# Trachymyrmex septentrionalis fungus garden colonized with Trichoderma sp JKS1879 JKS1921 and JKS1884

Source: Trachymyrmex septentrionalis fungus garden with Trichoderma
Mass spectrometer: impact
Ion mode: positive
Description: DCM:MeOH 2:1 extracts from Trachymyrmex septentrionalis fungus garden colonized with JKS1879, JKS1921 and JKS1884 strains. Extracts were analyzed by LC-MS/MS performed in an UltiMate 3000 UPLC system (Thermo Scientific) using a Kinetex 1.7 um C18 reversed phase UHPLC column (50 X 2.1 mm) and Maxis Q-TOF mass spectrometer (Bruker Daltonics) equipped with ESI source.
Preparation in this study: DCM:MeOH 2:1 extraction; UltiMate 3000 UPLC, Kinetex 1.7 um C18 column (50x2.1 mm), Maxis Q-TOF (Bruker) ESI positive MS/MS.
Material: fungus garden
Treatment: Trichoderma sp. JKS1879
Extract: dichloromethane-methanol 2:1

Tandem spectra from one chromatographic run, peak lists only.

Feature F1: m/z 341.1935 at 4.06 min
    341.1932=1000
    339.1798=335
    323.1823=233
    151.0769=115
    175.0835=91
    177.0967=90
    259.1681=71
    133.0690=68
    181.0479=65
    161.0615=59

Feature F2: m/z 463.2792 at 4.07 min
    268.1665=1000
    245.1268=769
    427.2319=597
    339.2052=580
    183.1151=562
    342.1790=404
    424.2561=334
    186.0227=317
    330.1850=253
    303.1573=215

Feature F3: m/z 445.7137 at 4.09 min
    304.1433=1000
    332.1385=701
    188.0726=575
    185.0951=336
    159.0932=266
    157.0785=246
    281.1748=215
    263.1638=201
    205.0982=185
    130.0693=164

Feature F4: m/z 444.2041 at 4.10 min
    304.1446=1000
    188.0727=658
    157.0795=553
    332.1384=391
    146.0639=354
    159.0948=250
    305.1504=191
    167.0737=151
    185.0919=144
    130.0686=141

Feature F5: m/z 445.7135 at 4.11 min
    304.1440=1000
    188.0713=656
    332.1373=573
    157.0797=345
    185.0958=283
    305.1471=266
    159.0959=262
    189.0749=218
    205.0992=187
    333.1500=127

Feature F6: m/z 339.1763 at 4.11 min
    339.1762=1000
    277.1938=131
    257.1886=121
    323.1795=121
    148.0890=105
    263.1631=104
    237.1323=95
    261.0571=95
    107.0566=93
    175.0747=89

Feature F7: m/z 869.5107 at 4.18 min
    355.1966=1000
    440.2493=879
    270.1450=416
    653.3623=234
    441.2539=177
    356.1996=173
    738.4155=93
    199.1085=87
    568.3116=76
    654.3658=76

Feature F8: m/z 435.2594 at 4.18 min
    199.1100=1000
    270.1446=645
    214.1187=518
    355.1978=379
    299.1720=365
    128.0750=278
    356.1960=260
    313.1855=259
    242.1501=219
    228.1353=210

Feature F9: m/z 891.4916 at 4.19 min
    891.4968=1000
    275.1623=180
    273.1169=132
    304.1383=119
    431.1978=109
    432.2159=85
    572.2125=69
    269.1002=67
    706.3419=67
    345.1567=63

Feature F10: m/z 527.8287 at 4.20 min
    282.1819=1000
    197.1302=568
    173.1314=341
    169.1353=335
    201.1260=276
    229.1558=203
    286.1760=171
    395.2633=157
    283.1855=150
    357.2107=114

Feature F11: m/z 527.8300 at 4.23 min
    282.1801=1000
    197.1311=604
    173.1290=485
    201.1246=304
    229.1607=253
    169.1362=208
    283.1844=172
    170.1437=158
    357.2134=149
    340.1848=147

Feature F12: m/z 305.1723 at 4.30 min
    305.1704=1000
    287.1620=387
    259.1670=358
    288.1635=146
    233.0370=77
    123.0500=76
    215.0206=51
    185.0924=38
    203.1467=36
    260.1705=36

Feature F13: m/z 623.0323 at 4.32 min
    623.0316=1000
    540.0051=943
    477.9884=397
    558.0164=323
    475.9931=205
    393.9704=193
    455.9867=186
    413.9751=154
    415.9717=137
    541.0065=120

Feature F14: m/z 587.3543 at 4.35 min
    305.1718=1000
    287.1616=533
    184.0748=301
    306.1777=255
    558.0195=135
    288.1650=130
    307.1838=95
    339.1798=92
    116.0829=58
    240.0974=52

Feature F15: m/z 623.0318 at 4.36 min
    540.0041=1000
    623.0314=986
    477.9883=374
    558.0154=301
    475.9913=234
    393.9701=210
    455.9872=177
    413.9746=140
    415.9711=123
    541.0059=103

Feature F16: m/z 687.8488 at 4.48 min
    302.1481=1000
    216.0988=563
    332.1364=423
    445.2209=250
    304.1437=165
    303.1537=145
    495.2162=145
    415.2304=122
    446.2196=120
    205.1032=118

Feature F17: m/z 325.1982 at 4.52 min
    325.1974=1000
    307.1869=164
    308.1874=25
    165.0560=24
    323.1867=10
    121.1068=9
    147.1239=9
    163.0437=8
    202.0972=7
    158.0342=7

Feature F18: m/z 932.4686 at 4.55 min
    302.1495=1000
    445.2219=971
    746.3650=925
    747.3734=494
    332.1384=453
    446.2262=331
    304.1431=304
    932.4605=247
    748.3745=196
    333.1417=170

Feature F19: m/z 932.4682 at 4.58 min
    746.3704=1000
    445.2214=930
    332.1396=869
    302.1494=835
    747.3720=523
    304.1443=409
    446.2237=309
    932.4701=274
    303.1558=172
    333.1410=168

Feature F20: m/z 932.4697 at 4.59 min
    746.3660=1000
    302.1505=985
    445.2226=949
    332.1385=786
    747.3676=491
    932.4792=398
    304.1479=385
    446.2223=297
    303.1530=185
    333.1411=166

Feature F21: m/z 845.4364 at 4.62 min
    302.1514=1000
    431.2072=656
    403.2116=495
    544.2902=476
    432.2125=317
    845.4323=272
    332.1407=263
    445.2196=251
    774.3648=221
    545.2859=209

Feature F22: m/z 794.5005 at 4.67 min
    794.4969=1000
    305.1836=65
    202.0173=58
    120.0840=51
    511.2807=51
    107.0937=50
    673.2589=48
    311.1087=47
    213.1282=47
    132.0913=46

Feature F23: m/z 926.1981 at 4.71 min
    305.1718=1000
    644.0106=185
    303.1546=160
    306.1791=137
    922.0070=83
    307.1806=67
    304.1680=48
    923.0182=44
    346.1953=34
    645.0253=34

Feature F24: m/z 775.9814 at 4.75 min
    769.4838=1000
    384.2235=802
    299.1706=703
    282.1802=525
    770.4865=416
    497.3058=325
    214.1196=256
    679.4193=255
    375.2213=239
    697.4236=229

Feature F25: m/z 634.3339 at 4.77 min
    345.1068=1000
    327.0975=744
    299.0704=725
    299.1022=653
    317.1128=594
    244.0609=548
    301.0822=423
    459.2057=414
    346.1097=360
    474.1900=358

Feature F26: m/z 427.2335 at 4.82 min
    159.0948=1000
    249.1860=688
    187.0853=212
    130.0721=147
    143.0700=113
    231.1749=113
    193.1261=105
    151.0816=95
    250.1790=95
    128.1066=92

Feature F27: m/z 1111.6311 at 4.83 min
    427.2344=1000
    668.3734=356
    512.2865=294
    342.1832=225
    268.1640=220
    428.2366=188
    583.3237=184
    424.2539=141
    671.3560=136
    339.2015=118

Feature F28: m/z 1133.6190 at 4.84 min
    1133.6144=1000
    558.3210=50
    518.3416=45
    184.1739=43
    271.1822=42
    644.0175=42
    645.0118=41
    1035.7869=41
    245.1133=40
    425.1487=40

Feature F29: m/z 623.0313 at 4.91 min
    540.0056=1000
    623.0323=887
    477.9876=409
    558.0153=369
    475.9935=248
    393.9704=222
    455.9860=210
    415.9709=159
    413.9753=150
    331.9536=144

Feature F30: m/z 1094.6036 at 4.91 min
    1094.6061=1000
    1092.6389=22
    1091.6124=17
    707.3760=17
    558.3239=16
    622.0347=14
    623.0262=9
    708.3859=8
    668.3574=8
    1085.8218=7

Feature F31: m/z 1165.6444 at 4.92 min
    1165.6483=1000
    1162.6064=94
    1161.6237=92
    1163.6263=91
    427.2357=83
    1162.6570=62
    668.3861=41
    741.4440=33
    605.2466=30
    512.2902=30

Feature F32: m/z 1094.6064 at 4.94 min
    1092.6661=1000

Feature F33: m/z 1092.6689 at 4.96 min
    1092.6689=1000
    574.3141=69
    159.0796=37
    427.2249=22
    559.3307=20
    105.1130=19
    599.3321=19
    356.1815=19
    1064.7582=18
    397.2933=18

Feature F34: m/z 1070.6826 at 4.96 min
    485.2983=1000
    783.4600=561
    400.2437=353
    698.4094=334
    486.2994=297
    784.4622=297
    599.3439=289
    840.4849=241
    953.5738=215
    540.3070=157

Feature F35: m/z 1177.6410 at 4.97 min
    1119.6036=1000
    1120.6000=759
    1175.6229=246
    1121.6199=206
    1177.6469=95
    104.1129=68
    1122.6333=51
    583.3309=50
    512.3007=36
    1123.5990=33

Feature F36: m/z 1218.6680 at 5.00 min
    1218.6719=1000
    427.2267=61
    583.3157=46
    104.1154=45
    486.2301=40
    668.3604=40
    427.1418=34
    888.4653=31
    669.3879=30
    993.0509=26

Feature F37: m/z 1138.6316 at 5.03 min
    1080.5897=1000
    1081.5951=643
    1082.5947=197
    1136.6194=78
    1083.5973=54
    1138.6152=47

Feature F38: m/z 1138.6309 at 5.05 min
    1080.5909=1000
    1081.5930=733
    1082.5940=270
    1136.6206=246
    440.2507=83
    653.3643=78
    1138.6283=52
    355.1973=42
    707.3924=41
    738.4238=39

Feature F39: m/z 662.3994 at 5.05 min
    339.1657=1000
    282.1805=812
    452.2494=729
    270.1426=583
    199.1112=538
    357.1763=297
    395.2646=285
    555.3110=278
    197.1294=250
    340.1679=247

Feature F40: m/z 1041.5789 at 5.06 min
    374.2082=1000
    512.2852=359
    427.2310=277
    471.2612=262
    289.1537=228
    583.3206=219
    424.2563=211
    268.1646=195
    375.2090=170
    584.3241=161

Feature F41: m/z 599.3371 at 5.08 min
    175.0888=1000
    268.1644=464
    427.2323=441
    358.1757=364
    583.3242=329
    245.1293=305
    342.1800=246
    512.2851=223
    159.0951=199
    339.1990=181

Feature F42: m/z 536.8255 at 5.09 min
    269.1856=1000
    212.1655=666
    152.0774=512
    368.2537=474
    299.1719=234
    340.2583=234
    184.1710=208
    270.1899=200
    356.1922=192
    322.1785=189

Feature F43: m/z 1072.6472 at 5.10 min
    453.3055=1000
    751.4723=602
    666.4185=595
    368.2516=566
    567.3491=517
    454.3092=289
    620.3431=264
    752.4763=253
    667.4177=224
    407.2304=210

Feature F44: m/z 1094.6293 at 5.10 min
    427.2334=1000
    1094.6298=507
    342.1807=366
    512.2879=332
    428.2357=250
    668.3756=229
    583.3242=223
    524.2861=100
    159.0940=98
    669.3787=97

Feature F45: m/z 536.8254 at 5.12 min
    269.1868=1000
    184.0751=763
    212.1646=552
    152.0766=462
    368.2527=397
    520.3395=226
    104.1126=225
    340.2591=212
    299.1724=196
    270.1887=183

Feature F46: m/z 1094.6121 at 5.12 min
    427.2329=1000
    342.1817=381
    512.2849=375
    428.2352=260
    668.3780=234
    583.3228=208
    424.2525=156
    513.2860=140
    159.0947=139
    268.1659=133

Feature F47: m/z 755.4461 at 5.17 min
    268.1667=1000
    427.2325=858
    245.1283=674
    339.2032=637
    512.2878=469
    583.3232=441
    183.1149=360
    342.1801=282
    424.2540=251
    428.2392=237

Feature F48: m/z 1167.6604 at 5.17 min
    413.2171=1000
    512.2855=638
    668.3765=308
    755.4455=276
    583.3234=272
    414.2208=247
    427.2331=244
    657.3399=242
    328.1646=225
    513.2894=210

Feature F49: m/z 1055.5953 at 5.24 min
    388.2220=1000
    512.2861=414
    427.2323=340
    303.1708=296
    583.3262=289
    389.2263=241
    268.1651=209
    485.2759=189
    668.3772=168
    360.2275=135

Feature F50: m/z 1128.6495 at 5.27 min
    374.2064=1000
    512.2862=682
    427.2329=375
    618.3277=350
    668.3764=302
    583.3233=297
    471.2589=255
    375.2100=245
    513.2872=224
    755.4468=205

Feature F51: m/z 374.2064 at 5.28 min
    120.0852=1000
    302.1866=420
    114.0958=381
    209.1307=299
    292.1998=282
    275.1733=228
    293.1865=182
    121.0845=121
    218.1293=117
    303.1893=112

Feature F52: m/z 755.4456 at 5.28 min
    268.1662=1000
    427.2333=750
    245.1289=719
    339.2028=543
    512.2866=513
    342.1796=416
    583.3212=399
    183.1144=327
    583.8034=247
    428.2344=211

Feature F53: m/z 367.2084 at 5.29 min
    207.0988=1000
    208.1045=151
    221.1138=118
    279.1270=97
    233.1140=71
    333.2003=65
    203.1080=55
    140.1114=44
    242.1411=44
    246.1200=41

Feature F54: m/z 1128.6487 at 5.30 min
    374.2074=1000
    512.2863=591
    427.2332=316
    583.3235=298
    618.3278=267
    668.3773=257
    471.2601=240
    513.2894=227
    375.2102=219
    511.3229=199

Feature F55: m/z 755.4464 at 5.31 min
    268.1664=1000
    427.2336=871
    245.1273=724
    583.3244=582
    339.2014=540
    512.2891=411
    342.1802=389
    183.1152=362
    428.2363=316
    668.3768=241

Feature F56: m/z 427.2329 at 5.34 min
    159.0943=1000
    160.0972=112
    187.0882=100
    130.0684=95
    132.0838=81
    128.1110=66

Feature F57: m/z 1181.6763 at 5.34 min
    427.2328=1000
    512.2862=482
    668.3771=282
    428.2359=256
    755.4456=249
    583.3238=219
    342.1800=197
    671.3553=166
    511.3232=153
    513.2883=152

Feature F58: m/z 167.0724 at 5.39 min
    121.0332=1000
    95.0552=490
    123.0488=224
    111.0468=135
    151.0795=87
    149.0616=78
    122.0372=74
    96.0580=53
    124.0846=26
    139.0447=26

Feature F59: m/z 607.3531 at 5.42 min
    120.0847=1000
    289.1530=851
    427.2356=632
    268.1647=589
    583.3240=543
    512.2878=540
    245.1287=498
    339.2035=476
    374.2072=419
    424.2546=275

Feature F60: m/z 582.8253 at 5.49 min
    120.0856=1000
    303.1694=429
    388.2226=252
    304.1741=109
    533.3021=99
    156.1024=94
    268.1646=79
    121.0873=74
    183.1104=69
    205.1328=69
